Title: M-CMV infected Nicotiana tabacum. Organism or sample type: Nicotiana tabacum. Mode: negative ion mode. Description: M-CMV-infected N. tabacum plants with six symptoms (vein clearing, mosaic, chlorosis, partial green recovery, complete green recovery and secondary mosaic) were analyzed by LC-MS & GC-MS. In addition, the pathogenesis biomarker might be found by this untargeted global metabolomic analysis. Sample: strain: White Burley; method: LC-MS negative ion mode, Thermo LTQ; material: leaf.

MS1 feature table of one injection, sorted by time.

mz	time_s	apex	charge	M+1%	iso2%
470.7	274	7.5e2	-	-	-
646.5	274	7.3e2	-	-	-
323.3	274	3.4e3	1	20	-
537.4	274	1.2e3	-	-	-
821.3	274	1.0e3	-	-	-
538.3	274	8.1e2	-	-	-
523.1	275	2.2e3	1	38	-
411.0	275	1.2e3	-	-	-
402.7	275	1.0e3	-	-	-
447.2	275	8.6e2	-	-	-
392.8	275	7.6e2	-	-	-
679.4	275	7.6e2	-	-	-
739.5	275	7.5e2	-	-	-
433.2	275	2.3e3	1	43	-
357.4	275	1.8e3	1	22	-
522.6	275	1.5e3	-	-	-
715.1	275	1.5e3	1	56	-
415.1	275	1.1e3	-	-	-
335.1	276	1.6e3	-	-	-
368.2	276	1.3e3	-	-	-
370.9	276	1.2e3	-	-	-
454.4	276	7.8e2	-	-	-
776.5	276	7.5e2	-	-	-
385.2	276	1.6e3	-	-	-
685.1	276	8.7e2	-	-	-
372.2	276	8.5e2	-	-	-
463.6	276	8.0e2	-	-	-
307.2	277	4.5e3	-	-	-
341.3	277	3.1e3	-	-	-
273.1	277	1.8e3	-	-	-
539.5	277	1.5e3	-	-	-
555.2	277	9.4e2	-	-	-
683.1	277	9.2e2	-	-	-
436.2	277	8.6e2	-	-	-
383.2	277	8.6e2	-	-	-
370.3	277	1.1e3	-	-	-
316.3	277	8.7e2	-	-	-
554.3	277	7.6e2	-	-	-
249.1	278	2.0e3	-	-	-
525.4	278	1.4e3	1	54	-
363.0	278	1.2e3	-	-	-
563.5	278	1.2e3	-	-	-
559.6	278	9.0e2	-	-	-
601.4	278	7.5e2	-	-	-
579.4	278	6.0e3	1	32	10
643.5	278	1.0e3	-	-	-
733.2	278	7.7e2	-	-	-
583.0	279	6.2e3	-	-	-
289.1	279	1.8e3	-	-	-
272.7	279	1.4e3	-	-	-
418.3	279	1.2e3	-	-	-
605.4	279	9.3e2	-	-	-
511.4	279	7.1e2	-	-	-
197.1	279	5.4e3	-	-	-
582.5	279	2.0e3	-	-	-
642.5	279	1.3e3	-	-	-
247.0	279	1.1e3	-	-	-
381.2	279	9.5e2	-	-	-
709.3	279	7.9e2	-	-	-
396.5	279	7.8e2	-	-	-
290.1	279	7.4e2	-	-	-
323.3	280	2.1e3	-	-	-
356.6	280	2.1e3	-	-	-
537.2	280	1.3e3	-	-	-
578.4	280	1.1e3	-	-	-
419.1	280	1.0e3	-	-	-
524.8	280	8.7e2	-	-	-
451.1	280	8.1e2	-	-	-
644.6	280	7.7e2	-	-	-
846.5	280	7.7e2	-	-	-
268.2	280	7.6e2	-	-	-
211.1	280	2.5e3	-	-	-
546.3	280	1.9e3	-	-	-
280.4	280	1.5e3	-	-	-
705.0	280	1.0e3	1	55	-
489.3	280	9.8e2	-	-	-
428.5	280	9.0e2	-	-	-
212.4	281	1.6e3	-	-	-
440.8	281	1.5e3	-	-	-
607.3	281	9.2e2	-	-	-
501.3	281	8.3e2	-	-	-
374.8	281	8.1e2	-	-	-
472.9	281	8.1e2	-	-	-
684.3	281	7.7e2	-	-	-
358.7	281	7.6e2	-	-	-
639.0	281	7.2e2	-	-	-
540.6	281	7.2e2	-	-	-
555.4	281	5.3e3	-	-	-
351.3	281	1.8e3	-	-	-
563.4	281	1.4e3	1	58	-
641.3	281	9.7e2	-	-	-
306.7	281	9.1e2	-	-	-
705.5	281	8.8e2	-	-	-
473.2	281	8.6e2	-	-	-
408.3	281	7.2e2	-	-	-
174.2	282	5.5e3	-	-	-
307.3	282	3.4e3	-	-	-
178.3	282	1.8e3	-	-	-
577.2	282	1.1e3	-	-	-
805.6	282	1.0e3	-	-	-
686.7	282	9.0e2	-	-	-
557.4	282	8.2e2	-	-	-
652.9	282	7.4e2	-	-	-
462.7	282	7.1e2	-	-	-
699.2	282	6.0e3	1	35	14
367.3	282	2.3e3	-	-	-
453.4	282	1.7e3	-	-	-
369.2	282	1.4e3	-	-	-
698.4	282	1.3e3	-	-	-
807.8	282	1.1e3	-	-	-
391.1	282	9.1e2	-	-	-
668.6	282	8.7e2	-	-	-
727.3	282	8.2e2	-	-	-
671.0	282	8.1e2	-	-	-
629.2	282	8.0e2	-	-	-
539.6	282	7.6e2	-	-	-
368.2	283	2.8e3	-	-	-
217.1	283	2.0e3	-	-	-
459.3	283	2.0e3	1	27	-
228.3	283	2.0e3	-	-	-
454.6	283	8.9e2	-	-	-
587.5	283	7.1e2	-	-	-
209.1	283	4.4e3	1	18	-
375.1	283	2.8e3	-	-	-
337.3	283	2.3e3	-	-	-
239.0	283	2.2e3	-	-	-
565.4	283	1.8e3	-	-	-
483.4	283	1.3e3	-	-	-
484.4	283	1.0e3	-	-	-
436.8	283	7.2e2	-	-	-
343.3	283	2.0e3	1	31	-
683.5	283	1.1e3	-	-	-
641.0	283	1.0e3	-	-	-
667.6	283	8.1e2	-	-	-
321.2	284	3.0e3	-	-	-
499.4	284	1.5e3	-	-	-
645.6	284	1.5e3	-	-	-
503.0	284	9.7e2	-	-	-
536.6	284	8.7e2	-	-	-
86.1	284	8.0e2	-	-	-
599.4	284	7.4e2	-	-	-
524.6	284	1.7e3	-	-	-
156.2	284	1.5e3	-	-	-
591.2	284	1.0e3	-	-	-
879.7	284	9.6e2	-	-	-
697.1	284	9.4e2	-	-	-
399.9	284	7.6e2	-	-	-
671.4	284	7.3e2	-	-	-
711.9	284	7.2e2	-	-	-
395.3	285	5.9e3	-	-	-
567.5	285	2.9e3	-	-	-
417.1	285	2.4e3	-	-	-
251.0	285	2.4e3	-	-	-
501.5	285	1.1e3	-	-	-
372.2	285	8.6e2	-	-	-
249.2	285	2.2e3	-	-	-
986.6	285	1.9e3	-	-	-
737.2	285	1.9e3	-	-	-
440.4	285	1.3e3	-	-	-
523.4	285	1.0e3	-	-	-
712.5	285	9.7e2	-	-	-
481.3	285	7.6e2	-	-	-
270.3	286	3.7e3	-	-	-
261.2	286	1.6e3	-	-	-
479.3	286	1.3e3	-	-	-
262.3	286	1.1e3	-	-	-
547.3	286	9.5e2	-	-	-
388.9	286	9.3e2	-	-	-
758.6	286	8.1e2	-	-	-
577.4	286	8.0e2	-	-	-
806.4	286	7.9e2	-	-	-
398.3	286	7.7e2	-	-	-
598.6	286	7.6e2	-	-	-
394.3	286	7.6e2	-	-	-
476.4	286	7.4e2	-	-	-
96.0	286	7.3e2	-	-	-
568.4	286	2.0e3	-	-	-
589.1	286	2.0e3	-	-	-
335.3	286	1.8e3	-	-	-
399.1	286	1.8e3	-	-	-
609.6	286	1.7e3	-	-	-
376.3	286	1.6e3	-	-	-
602.5	286	1.4e3	-	-	-
265.2	286	1.1e3	-	-	-
818.4	286	1.1e3	-	-	-
477.3	286	9.6e2	-	-	-
667.4	286	9.2e2	1	64	-
267.3	286	9.1e2	-	-	-
461.2	286	9.0e2	-	-	-
459.3	286	9.0e2	-	-	-
421.2	286	8.6e2	-	-	-
705.0	286	7.4e2	-	-	-
631.4	286	7.2e2	-	-	-
859.0	286	7.2e2	-	-	-
305.2	287	6.1e3	1	26	-
395.3	287	5.6e3	1	28	-
156.3	287	2.4e3	-	-	-
602.9	287	1.5e3	-	-	-
388.6	287	1.4e3	-	-	-
608.5	287	8.6e2	-	-	-
